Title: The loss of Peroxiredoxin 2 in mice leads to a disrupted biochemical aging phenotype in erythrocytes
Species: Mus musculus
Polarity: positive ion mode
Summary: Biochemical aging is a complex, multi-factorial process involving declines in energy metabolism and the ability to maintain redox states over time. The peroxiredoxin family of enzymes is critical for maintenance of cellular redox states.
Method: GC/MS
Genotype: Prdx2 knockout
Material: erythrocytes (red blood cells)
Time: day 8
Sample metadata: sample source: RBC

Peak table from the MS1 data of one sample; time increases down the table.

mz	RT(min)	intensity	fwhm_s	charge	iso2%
116.9	17.34	7.8e4	4	-	-
325.8	17.35	9.4e4	1	-	-
279.1	17.35	7.9e4	2	-	-
197.2	17.35	6.9e4	2	-	-
57.1	17.35	6.1e4	2	-	-
279.5	17.35	7.9e4	3	-	-
148.1	17.36	1.1e5	11	-	-
356.1	17.37	6.3e4	5	-	-
325.1	17.38	1.4e5	6	-	-
96.7	17.38	8.9e4	5	-	-
204.7	17.38	7.6e4	3	-	-
205.9	17.38	1.7e5	2	-	-
279.5	17.39	6.3e4	1	-	-
105.2	17.39	6.1e4	1	-	-
210.2	17.40	7.3e4	6	-	-
189.2	17.40	7.2e4	3	-	-
280.6	17.40	2.8e5	1	-	-
129.2	17.40	1.2e5	1	1	-
219.2	17.40	8.2e4	2	-	-
57.1	17.40	7.0e4	4	-	-
220.9	17.40	1.3e5	2	-	-
312.1	17.40	8.4e4	2	-	-
326.1	17.40	7.9e4	2	-	-
340.0	17.40	7.3e4	4	-	-
311.3	17.41	2.8e5	2	1	28
132.8	17.41	1.6e5	1	-	-
415.0	17.41	1.1e5	3	-	-
253.2	17.41	7.7e4	4	-	-
415.4	17.41	8.5e4	2	-	-
278.1	17.41	6.0e4	1	-	-
135.1	17.42	9.7e4	4	-	-
266.2	17.42	9.4e4	2	-	-
341.9	17.43	1.4e5	4	-	-
197.1	17.43	7.8e4	3	-	-
121.0	17.43	6.0e4	2	-	-
72.0	17.43	1.3e5	2	-	-
354.8	17.43	1.0e5	1	-	-
55.1	17.43	9.4e4	4	-	-
218.9	17.43	7.4e4	1	-	-
328.1	17.44	8.3e4	3	-	-
